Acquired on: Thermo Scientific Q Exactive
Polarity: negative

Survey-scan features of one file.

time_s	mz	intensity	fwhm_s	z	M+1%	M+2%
445	182.046	1.2e4	154	-	-	-
447	132.057	1.7e4	10	-	-	-
447	112.004	1.1e4	21	-	-	-
447	120.057	1.0e4	10	-	-	-
448	181.035	1.7e4	74	-	-	-
450	121.021	1.1e4	15	-	-	-
451	305.057	1.0e4	9	-	-	-
451	197.994	1.0e4	12	-	-	-
453	122.025	3.7e4	30	-	-	-
453	248.961	8.6e3	13	-	-	-
454	73.009	1.0e4	16	-	-	-
456	243.124	1.0e4	24	-	-	-
457	244.964	1.3e4	56	-	-	-
457	225.062	1.2e4	22	-	-	-
457	126.996	1.2e4	15	-	-	-
457	127.051	1.1e4	15	-	-	-
457	178.051	9.7e3	9	-	-	-
459	150.056	1.5e4	466	-	-	-
459	253.093	9.1e3	16	-	-	-
459	128.072	9.0e3	22	-	-	-
460	402.899	1.1e4	22	-	-	-
462	145.971	4.6e4	370	-	-	-
462	186.114	1.8e4	65	-	-	-
462	127.034	1.7e4	225	-	-	-
462	83.050	1.4e4	7	-	-	-
462	355.921	1.4e4	56	-	-	-
462	104.035	1.1e4	25	-	-	-
462	196.025	1.1e4	12	-	-	-
462	134.036	1.0e4	13	-	-	-
463	117.004	1.2e4	18	-	-	-
465	133.998	1.1e4	31	-	-	-
466	129.031	1.2e4	22	-	-	-
466	415.307	1.1e4	31	-	-	-
466	227.129	1.0e4	15	-	-	-
466	177.056	1.0e4	22	-	-	-
466	326.188	9.9e3	18	-	-	-
466	193.108	9.4e3	6	-	-	-
468	105.960	1.1e4	34	-	-	-
468	225.912	1.1e4	9	-	-	-
469	197.043	3.1e4	28	-	-	-
469	121.072	2.0e4	41	-	-	-
469	217.105	1.8e4	65	-	-	-
469	289.891	1.4e4	59	-	-	-
469	141.030	1.3e4	15	-	-	-
469	379.882	1.0e4	10	-	-	-
469	206.943	1.0e4	28	-	-	-
471	221.155	1.2e4	22	-	-	-
472	249.956	3.2e4	192	-	-	-
472	140.986	1.5e4	49	-	-	-
473	177.040	1.4e4	138	-	-	-
473	172.098	1.4e4	111	-	-	-
473	196.936	1.1e4	19	-	-	-
473	194.940	1.1e4	13	-	-	-
473	339.928	1.0e4	13	-	-	-
473	292.923	9.2e3	15	-	-	-
473	165.019	8.8e3	10	-	-	-
475	242.176	1.2e4	24	-	-	-
475	440.886	1.1e4	19	-	-	-
475	229.145	9.8e3	16	-	-	-
475	410.883	9.4e3	12	-	-	-
476	133.051	2.0e4	61	-	-	-
476	155.064	1.9e4	21	-	-	-
476	215.129	1.3e4	32	-	-	-
476	127.051	1.3e4	7	-	-	-
476	213.077	1.2e4	52	-	-	-
476	185.963	1.2e4	44	-	-	-
476	434.949	1.1e4	13	-	-	-
476	129.039	1.1e4	25	-	-	-
478	88.998	2.9e4	50	-	-	-
478	134.865	2.4e4	86	-	-	-
478	154.941	2.1e4	53	-	-	-
478	120.988	1.9e4	49	-	-	-
478	252.970	1.3e4	56	-	-	-
478	227.165	1.2e4	67	-	-	-
478	167.035	1.2e4	38	-	-	-
478	294.179	9.8e3	15	-	-	-
479	120.987	2.4e4	292	-	-	-
479	267.900	1.6e4	47	-	-	-
479	105.019	1.0e4	16	-	-	-
481	132.868	3.9e4	83	-	-	-
481	134.866	1.6e4	84	-	-	-
481	218.999	1.5e4	43	-	-	-
482	140.047	1.4e4	69	-	-	-
482	302.940	1.3e4	64	-	-	-
482	87.003	1.2e4	21	-	-	-
482	213.113	1.1e4	35	-	-	-
484	177.967	1.1e4	12	-	-	-
484	136.863	1.0e4	35	-	-	-
485	88.998	3.5e4	108	-	-	-
485	238.946	1.4e4	40	-	-	-
485	102.028	1.1e4	16	-	-	-
485	117.003	1.1e4	12	-	-	-
485	173.045	1.0e4	13	-	-	-
487	232.976	3.0e4	89	-	-	-
487	404.971	1.6e4	37	-	-	-
487	203.030	1.2e4	35	-	-	-
487	132.057	1.2e4	10	-	-	-
487	118.952	1.0e4	13	-	-	-
487	415.307	9.3e3	15	-	-	-
488	220.996	4.4e4	52	-	-	-
488	370.890	1.9e4	69	-	-	-
488	124.984	1.3e4	52	-	-	-
488	129.039	1.2e4	18	-	-	-
488	157.036	9.6e3	10	-	-	-
488	196.025	9.0e3	24	-	-	-
490	246.930	1.5e4	41	-	-	-
490	305.024	1.2e4	31	-	-	-
490	235.979	1.2e4	29	-	-	-
490	428.932	1.2e4	34	-	-	-
490	100.040	1.0e4	19	-	-	-
491	299.006	4.2e4	38	-	-	-
491	156.943	3.2e4	52	-	-	-
491	202.988	3.2e4	56	-	-	-
491	283.029	2.4e4	49	-	-	-
491	123.009	1.7e4	556	-	-	-
491	410.988	1.4e4	49	-	-	-
491	252.930	1.4e4	154	-	-	-
491	196.936	1.2e4	24	-	-	-
491	241.018	1.1e4	44	-	-	-
491	97.041	1.1e4	24	-	-	-
493	122.025	4.1e4	9	-	-	-
493	127.997	2.2e4	87	-	-	-
493	132.030	1.3e4	9	-	-	-
493	248.961	1.1e4	41	-	-	-
493	307.893	1.1e4	19	-	-	-
493	241.181	1.1e4	37	-	-	-
493	89.044	9.7e3	12	-	-	-
493	285.271	9.0e3	22	-	-	-
494	322.968	4.9e4	47	-	-	-
494	89.051	3.5e4	44	-	-	-
494	328.880	3.4e4	49	-	-	-
494	217.106	2.1e4	32	-	-	-
494	112.015	1.8e4	166	-	-	-
494	331.959	1.4e4	53	-	-	-
494	139.051	1.4e4	90	-	-	-
494	416.022	1.2e4	19	-	-	-
494	379.882	1.1e4	16	-	-	-
494	270.252	9.9e3	9	-	-	-
496	338.999	2.7e4	53	-	-	-
496	327.233	2.0e4	204	-	-	-
496	394.851	2.0e4	50	-	-	-
496	381.010	1.7e4	38	-	-	-
496	225.062	1.6e4	35	-	-	-
496	83.050	1.6e4	65	-	-	-
496	306.898	1.2e4	16	-	-	-
496	326.188	1.2e4	43	-	-	-
496	156.067	1.1e4	30	-	-	-
496	229.145	1.1e4	30	-	-	-
496	238.969	1.1e4	15	-	-	-
496	186.114	1.0e4	13	-	-	-
496	205.974	8.6e3	12	-	-	-
497	386.922	1.7e4	59	-	-	-
497	288.887	1.4e4	32	-	-	-
497	440.887	1.3e4	22	-	-	-
497	444.964	1.3e4	35	-	-	-
497	392.939	1.3e4	56	-	-	-
497	135.957	1.3e4	53	-	-	-
497	434.949	1.2e4	16	-	-	-
497	105.960	1.1e4	81	-	-	-
497	227.165	1.1e4	30	-	-	-
497	416.900	9.2e3	7	-	-	-
497	225.000	8.9e3	13	-	-	-
499	180.958	1.3e4	47	-	-	-
499	147.021	1.1e4	83	-	-	-
500	302.948	1.3e4	63	-	-	-
500	127.051	1.3e4	34	-	-	-
500	124.004	9.3e3	16	-	-	-
501	120.057	1.8e4	9	-	-	-
501	148.973	9.4e3	13	-	-	-
503	132.057	2.1e4	18	-	-	-
503	99.038	1.1e4	61	-	-	-
503	134.036	1.1e4	22	-	-	-
504	105.019	2.0e4	31	-	-	-
504	129.031	1.1e4	10	-	-	-
504	167.054	8.3e3	12	-	-	-
506	362.907	2.5e4	65	-	-	-
506	80.012	1.3e4	80	-	-	-
506	111.031	1.2e4	7	-	-	-
507	194.940	1.8e4	52	-	-	-
507	232.925	1.4e4	55	-	-	-
507	223.083	1.2e4	58	-	-	-
507	276.943	1.1e4	12	-	-	-
509	336.899	1.4e4	28	-	-	-
509	96.960	1.4e4	18	-	-	-
509	98.975	1.1e4	95	-	-	-
509	173.046	1.1e4	10	-	-	-
510	126.020	1.5e4	56	-	-	-
510	117.004	1.1e4	16	-	-	-
510	178.963	1.0e4	15	-	-	-
510	241.181	9.8e3	6	-	-	-
510	154.051	7.8e3	13	-	-	-
512	339.928	1.5e4	62	-	-	-
512	118.918	1.3e4	38	-	-	-
512	239.202	1.2e4	12	-	-	-
512	213.113	9.4e3	13	-	-	-
512	158.970	8.4e3	13	-	-	-
513	114.934	5.9e4	19	-	-	-
513	118.927	3.6e4	18	-	-	-
513	222.991	1.7e4	69	-	-	-
513	316.891	1.6e4	7	-	-	-
513	220.914	1.4e4	13	-	-	-
513	343.899	1.3e4	52	-	-	-
513	398.873	1.2e4	10	-	-	-
513	415.307	1.1e4	10	-	-	-
513	243.899	1.0e4	9	-	-	-
513	186.158	8.9e3	12	-	-	-
513	236.106	8.9e3	13	-	-	-
515	95.010	4.8e4	62	-	-	-
515	158.939	4.3e4	21	-	-	-
515	135.895	3.2e4	18	-	-	-
515	160.936	1.7e4	18	-	-	-
515	272.883	1.5e4	15	-	-	-
515	87.003	1.5e4	46	-	-	-
515	279.961	1.1e4	18	-	-	-
515	76.012	1.0e4	16	-	-	-
515	197.994	8.8e3	25	-	-	-
516	195.906	4.6e4	19	-	-	-
516	120.988	1.8e4	34	-	-	-
516	132.900	1.5e4	15	-	-	-
516	280.903	1.3e4	52	-	-	-
516	156.944	1.3e4	24	-	-	-
516	117.002	1.2e4	75	-	-	-
516	159.939	1.0e4	16	-	-	-
516	137.892	9.7e3	9	-	-	-
516	186.114	9.6e3	25	-	-	-
518	236.953	5.3e4	16	-	-	-
518	192.911	1.6e4	19	-	-	-
518	241.002	1.3e4	36	-	-	-
518	215.015	1.1e4	38	-	-	-
518	121.021	8.3e3	12	-	-	-
519	100.926	1.3e4	30	-	-	-
519	122.061	1.1e4	15	-	-	-
521	396.349	1.4e4	61	-	-	-
521	206.943	1.1e4	27	-	-	-
521	223.919	1.1e4	37	-	-	-
521	124.004	1.1e4	10	-	-	-
521	193.108	1.0e4	30	-	-	-
522	221.031	1.7e4	195	-	-	-
522	197.049	1.5e4	70	-	-	-
522	167.983	1.4e4	80	-	-	-
522	248.961	1.0e4	19	-	-	-
522	223.134	9.1e3	18	-	-	-
524	183.139	1.2e4	18	-	-	-
525	380.917	1.1e4	59	-	-	-
525	140.047	9.9e3	53	-	-	-
525	129.039	9.3e3	15	-	-	-
527	95.010	5.3e4	28	-	-	-
527	302.948	9.8e3	12	-	-	-
528	155.063	2.3e4	80	-	-	-
528	98.967	1.0e4	28	-	-	-
528	178.051	1.0e4	27	-	-	-
530	100.946	9.1e3	16	-	-	-
531	100.040	1.0e4	27	-	-	-
533	78.967	1.6e4	56	-	-	-
533	167.035	1.1e4	37	-	-	-
533	97.041	1.0e4	24	-	-	-
533	215.129	8.9e3	13	-	-	-
534	155.064	2.1e4	37	-	-	-
534	304.994	1.7e4	155	-	-	-
534	83.050	1.2e4	31	-	-	-
534	101.006	1.2e4	40	-	-	-
534	224.999	8.5e3	25	-	-	-
536	422.928	1.4e4	47	-	-	-
536	326.188	1.2e4	30	-	-	-
536	279.961	1.1e4	21	-	-	-
536	251.148	1.1e4	15	-	-	-
536	421.227	9.6e3	19	-	-	-
536	195.139	9.5e3	25	-	-	-
537	311.296	1.3e4	56	-	-	-
537	180.088	1.3e4	58	-	-	-
537	367.358	1.2e4	34	-	-	-
537	282.911	1.1e4	18	-	-	-
537	241.181	1.0e4	28	-	-	-
538	227.165	1.1e4	35	-	-	-
538	133.077	1.0e4	27	-	-	-
538	179.071	9.3e3	34	-	-	-
540	270.252	1.1e4	75	-	-	-
541	121.944	1.4e4	102	-	-	-
541	428.932	1.1e4	9	-	-	-
543	183.139	1.3e4	13	-	-	-
543	221.155	1.1e4	38	-	-	-
543	138.067	1.0e4	16	-	-	-
543	182.923	9.8e3	22	-	-	-
544	239.129	1.3e4	92	-	-	-
544	206.943	1.0e4	25	-	-	-
544	144.075	9.1e3	10	-	-	-
546	124.984	9.6e3	9	-	-	-
546	229.145	8.2e3	15	-	-	-
547	127.051	1.1e4	25	-	-	-
549	112.004	9.3e3	22	-	-	-
550	286.891	9.1e3	9	-	-	-
552	416.023	9.0e3	15	-	-	-
553	121.072	1.8e4	37	-	-	-
553	127.897	8.8e3	12	-	-	-
555	416.900	1.1e4	7	-	-	-
558	147.020	1.1e4	78	-	-	-
558	225.062	1.1e4	38	-	-	-
558	78.967	1.0e4	7	-	-	-
559	105.019	1.2e4	55	-	-	-
559	83.050	1.1e4	15	-	-	-
559	120.057	9.4e3	16	-	-	-
561	82.041	1.2e4	27	-	-	-
561	410.883	9.3e3	13	-	-	-
562	285.271	1.2e4	68	-	-	-
562	172.098	1.2e4	32	-	-	-
562	124.004	1.1e4	18	-	-	-
562	126.020	1.1e4	35	-	-	-
564	221.155	9.5e3	21	-	-	-
564	177.056	9.4e3	30	-	-	-
564	124.984	8.8e3	12	-	-	-
565	181.035	1.5e4	83	-	-	-
565	140.978	1.3e4	69	-	-	-
565	422.928	9.9e3	25	-	-	-
565	173.046	9.7e3	37	-	-	-
565	118.952	9.0e3	18	-	-	-
568	158.090	1.4e4	75	-	-	-
568	379.882	1.2e4	78	-	-	-
568	202.953	8.8e3	18	-	-	-
570	182.013	1.9e4	488	-	-	-
570	355.921	1.3e4	74	-	-	-
570	140.036	1.3e4	145	-	-	-
570	83.050	1.2e4	18	-	-	-
570	239.202	1.2e4	44	-	-	-
570	156.067	1.2e4	43	-	-	-
571	303.233	3.8e4	211	-	-	-
571	156.965	1.4e4	105	-	-	-
571	238.969	1.3e4	47	-	-	-
571	104.035	9.4e3	10	-	-	-
571	225.995	9.0e3	13	-	-	-
572	273.917	2.9e4	194	-	-	-
572	213.113	1.1e4	97	-	-	-
572	354.925	1.1e4	10	-	-	-
572	463.013	1.1e4	18	-	-	-
572	196.025	1.1e4	22	-	-	-
572	288.896	1.0e4	53	-	-	-
572	262.930	1.0e4	19	-	-	-
574	313.910	2.8e4	100	-	-	-
574	133.077	1.1e4	16	-	-	-
574	415.307	1.1e4	9	-	-	-
575	227.165	1.1e4	18	-	-	-
577	247.938	2.6e4	191	-	-	-
577	238.946	1.5e4	91	-	-	-
577	416.842	1.3e4	35	-	-	-
577	167.035	1.2e4	27	-	-	-
577	163.061	1.1e4	18	-	-	-
578	182.923	8.7e3	9	-	-	-
580	122.025	4.6e4	391	-	-	-
580	196.983	1.8e4	380	-	-	-
580	289.891	1.5e4	74	-	-	-
580	183.139	1.2e4	40	-	-	-
580	177.040	1.2e4	41	-	-	-
580	416.900	1.1e4	52	-	-	-
580	156.067	1.1e4	29	-	-	-
580	144.075	1.0e4	31	-	-	-
580	215.015	9.7e3	15	-	-	-
581	88.998	3.4e4	31	-	-	-
581	434.949	1.4e4	108	-	-	-
581	178.985	1.2e4	25	-	-	-
581	311.296	1.1e4	54	-	-	-
581	223.919	1.1e4	62	-	-	-
581	241.181	1.1e4	13	-	-	-
581	368.920	1.0e4	30	-	-	-
583	125.900	3.7e4	100	-	-	-
583	94.951	2.8e4	27	-	-	-
583	216.902	1.9e4	12	-	-	-
583	215.129	1.9e4	52	-	-	-
584	182.046	1.2e4	25	-	-	-
584	222.969	1.1e4	15	-	-	-
586	89.051	3.8e4	63	-	-	-
586	289.949	2.7e4	192	-	-	-
586	331.959	1.5e4	103	-	-	-
586	181.087	1.5e4	78	-	-	-
586	197.118	1.4e4	176	-	-	-
586	112.004	1.0e4	35	-	-	-
586	99.038	1.0e4	35	-	-	-
587	452.894	1.3e4	47	-	-	-
587	180.088	1.3e4	41	-	-	-
589	151.051	1.2e4	100	-	-	-
589	306.990	1.1e4	34	-	-	-
589	80.012	9.0e3	13	-	-	-
590	149.047	3.0e4	198	-	-	-
590	161.036	1.4e4	106	-	-	-
590	252.970	1.2e4	103	-	-	-
590	197.049	1.2e4	21	-	-	-
590	126.996	1.0e4	38	-	-	-
592	370.890	2.5e4	69	-	-	-
592	415.307	9.2e3	19	-	-	-
593	140.047	1.2e4	64	-	-	-
593	157.036	1.1e4	28	-	-	-
593	105.960	9.8e3	21	-	-	-
595	428.932	2.0e4	65	-	-	-
596	345.016	2.2e4	87	-	-	-
596	113.049	1.2e4	28	-	-	-
596	172.098	1.1e4	7	-	-	-
596	223.083	9.9e3	34	-	-	-
597	89.052	2.2e4	21	-	-	-
597	135.957	1.5e4	60	-	-	-
597	181.035	1.3e4	16	-	-	-
597	392.881	1.1e4	19	-	-	-
599	88.998	3.9e4	28	-	-	-
